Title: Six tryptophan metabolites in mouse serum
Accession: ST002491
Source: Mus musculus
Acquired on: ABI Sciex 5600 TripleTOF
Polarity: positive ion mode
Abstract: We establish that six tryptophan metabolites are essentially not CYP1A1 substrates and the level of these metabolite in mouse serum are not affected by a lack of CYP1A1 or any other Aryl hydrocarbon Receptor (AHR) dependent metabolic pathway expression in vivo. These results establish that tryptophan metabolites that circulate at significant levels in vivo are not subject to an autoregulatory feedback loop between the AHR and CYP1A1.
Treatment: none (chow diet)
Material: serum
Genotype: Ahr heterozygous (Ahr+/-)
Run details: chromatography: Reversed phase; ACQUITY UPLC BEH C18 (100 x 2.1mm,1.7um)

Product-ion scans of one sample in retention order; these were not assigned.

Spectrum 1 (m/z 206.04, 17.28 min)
strong (>30%): 73.0295 118.0671 164.9027

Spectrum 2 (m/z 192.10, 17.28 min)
strong (>30%): 105.0677
medium (5-30%): 72.0414

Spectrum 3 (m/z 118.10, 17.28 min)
strong (>30%): 58.0657
medium (5-30%): 59.0740 59.9297 76.9328 89.9357 61.9271 72.9341 71.9300
weak (<5%): 55.9342 72.9475 51.9395

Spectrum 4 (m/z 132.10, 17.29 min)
strong (>30%): 62.9282 103.9567
medium (5-30%): 90.9067 84.9368 86.0939
weak (<5%): 102.9537 61.9300 89.9383

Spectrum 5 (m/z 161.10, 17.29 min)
strong (>30%): 133.0601 91.0522 105.0688 146.0834 119.0849
medium (5-30%): 161.1020 131.0840 115.0528 77.0403 79.0561

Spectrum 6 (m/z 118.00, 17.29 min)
strong (>30%): 58.0643 59.0731
medium (5-30%): 76.9310 59.9294 89.9350 72.9363 71.9288
weak (<5%): 99.9616 55.9350

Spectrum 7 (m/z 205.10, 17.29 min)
strong (>30%): 123.0794 188.0766 149.0338 145.1002 117.9559 115.0535
medium (5-30%): 149.0220

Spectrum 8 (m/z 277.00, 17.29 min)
strong (>30%): 159.1149 135.1177 121.1095 172.8643 109.0998
medium (5-30%): 152.0629

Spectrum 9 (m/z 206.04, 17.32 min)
strong (>30%): 206.1451

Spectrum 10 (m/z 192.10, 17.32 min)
strong (>30%): 192.1447

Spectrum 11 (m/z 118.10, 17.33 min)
strong (>30%): 58.0655 76.9318
medium (5-30%): 59.0730 59.9309 72.9380 89.9356 61.9284
weak (<5%): 71.9280 57.9331

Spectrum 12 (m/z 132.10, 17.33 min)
strong (>30%): 62.9282 103.9511
medium (5-30%): 90.9011 61.9301
weak (<5%): 102.9520 90.9352

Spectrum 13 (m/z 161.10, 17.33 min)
strong (>30%): 161.1028 133.0644 103.0480 90.0423
medium (5-30%): 119.0809 117.0704
weak (<5%): 77.0321 73.9283

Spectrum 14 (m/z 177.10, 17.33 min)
strong (>30%): 94.9005 149.0223 135.9258
medium (5-30%): 159.0861 121.0300 65.0384 79.0515 121.1038 57.9282
weak (<5%): 55.9372 100.9531 91.0537

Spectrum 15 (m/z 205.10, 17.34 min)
strong (>30%): 107.0863 149.0224 123.0768 91.0557
medium (5-30%): 145.0955 55.0560

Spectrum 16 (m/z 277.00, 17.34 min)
strong (>30%): 259.1065 199.0361

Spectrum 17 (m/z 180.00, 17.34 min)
strong (>30%): 73.0275 134.0979

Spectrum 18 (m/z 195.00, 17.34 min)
strong (>30%): 167.0690 95.0484 121.0287 149.0563 77.0368
medium (5-30%): 65.0377 163.0766 93.0352 165.0718 51.0248 81.0685 67.0525 95.0867 70.0643
weak (<5%): 97.0975 121.0641 121.0983 91.0517 161.0887

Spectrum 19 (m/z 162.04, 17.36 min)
strong (>30%): 73.0283 116.0716 98.9626
medium (5-30%): 57.9368 88.0789 72.0458 70.0632 147.1089
weak (<5%): 61.9255

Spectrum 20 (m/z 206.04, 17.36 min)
strong (>30%): 73.0276

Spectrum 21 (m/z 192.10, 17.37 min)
strong (>30%): 119.0498 77.0433 73.0294

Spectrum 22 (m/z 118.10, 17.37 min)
strong (>30%): 58.0645
medium (5-30%): 59.0725 72.9370 59.9297 76.9308
weak (<5%): 55.9322 76.9393 61.9272 71.9276 104.9323 57.9331

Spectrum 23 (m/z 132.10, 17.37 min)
strong (>30%): 62.9290 103.9549
medium (5-30%): 90.9363 90.9037
weak (<5%): 58.0678 72.9432

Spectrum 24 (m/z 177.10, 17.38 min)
strong (>30%): 135.9252 149.0215 94.8991
medium (5-30%): 59.9308 91.0505 57.9310 121.0978 115.0526 93.0697 98.9563

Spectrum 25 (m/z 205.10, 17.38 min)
strong (>30%): 123.0802 149.1257 91.0501
medium (5-30%): 149.0249 147.1080

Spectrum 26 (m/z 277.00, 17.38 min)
strong (>30%): 235.8568 217.8632 259.1112 152.0574
medium (5-30%): 220.9871 206.9953 165.0501 129.8842 121.0254

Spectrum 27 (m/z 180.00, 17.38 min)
strong (>30%): 56.9676

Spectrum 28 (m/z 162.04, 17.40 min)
strong (>30%): 73.0285 116.0727 70.0680
medium (5-30%): 147.1022 146.0947 57.9329
weak (<5%): 99.9644

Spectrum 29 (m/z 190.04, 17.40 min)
strong (>30%): 57.9332

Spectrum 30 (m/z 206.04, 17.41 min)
strong (>30%): 73.0247

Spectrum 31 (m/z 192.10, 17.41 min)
strong (>30%): 120.0771 105.0727

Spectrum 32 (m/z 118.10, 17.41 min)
strong (>30%): 58.0651
medium (5-30%): 59.0734 72.9378 76.9318 59.9313 71.9295 57.9311 61.9287
weak (<5%): 55.9355

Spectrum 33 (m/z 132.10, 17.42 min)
strong (>30%): 62.9290
medium (5-30%): 103.9585 90.8999 61.9300 73.9417 90.9364 63.9287 103.9479
weak (<5%): 72.9364

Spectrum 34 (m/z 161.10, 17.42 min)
strong (>30%): 119.0849
medium (5-30%): 133.0602 133.0980 91.0525

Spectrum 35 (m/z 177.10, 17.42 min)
strong (>30%): 135.9246 149.0220 94.8994 59.9294
medium (5-30%): 65.0376 131.0839 119.0887 98.9578 91.0575 129.0844 77.0366
weak (<5%): 159.0765 105.0720

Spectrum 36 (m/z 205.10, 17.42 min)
strong (>30%): 81.0668

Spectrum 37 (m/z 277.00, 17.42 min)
strong (>30%): 259.1251 169.0126 133.0947

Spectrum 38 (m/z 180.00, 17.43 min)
strong (>30%): 136.0791
medium (5-30%): 73.0295

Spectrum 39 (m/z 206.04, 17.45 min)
strong (>30%): 206.0998

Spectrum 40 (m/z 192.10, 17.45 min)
strong (>30%): 92.0550 77.0409

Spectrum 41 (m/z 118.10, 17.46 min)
strong (>30%): 58.0653 59.0725
medium (5-30%): 76.9321 72.9374 59.9299 61.9284 89.9407 71.9304
weak (<5%): 55.9321

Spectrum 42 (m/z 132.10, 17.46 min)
strong (>30%): 62.9282 103.9554
medium (5-30%): 90.9026 102.9515

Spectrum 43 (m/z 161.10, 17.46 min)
strong (>30%): 133.0631
medium (5-30%): 77.0397 105.0696 103.0528 91.0552 146.0802 119.0892 115.0489

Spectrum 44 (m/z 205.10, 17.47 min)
strong (>30%): 149.0224 123.0769 205.0983
medium (5-30%): 123.0872 91.0573 77.0360

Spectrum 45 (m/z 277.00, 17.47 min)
strong (>30%): 217.8634 175.1096
medium (5-30%): 93.0726

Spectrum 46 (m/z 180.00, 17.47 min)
strong (>30%): 120.0848 108.0792

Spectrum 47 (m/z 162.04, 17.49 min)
strong (>30%): 73.0275 116.0690
medium (5-30%): 70.0675 144.0591 72.0485 146.0938 132.0800 99.9679
weak (<5%): 57.9321 90.0411

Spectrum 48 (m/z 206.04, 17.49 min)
strong (>30%): 188.0948 73.0249

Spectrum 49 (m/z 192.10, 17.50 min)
strong (>30%): 191.9308

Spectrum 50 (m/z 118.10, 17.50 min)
strong (>30%): 58.0649 59.0730
medium (5-30%): 76.9337 59.9305 61.9265 72.9382
weak (<5%): 57.9332 76.9455

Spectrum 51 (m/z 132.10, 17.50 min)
strong (>30%): 62.9286 103.9546
medium (5-30%): 90.9063 61.9261 73.9388 63.9275 103.9684 102.9525 55.9320
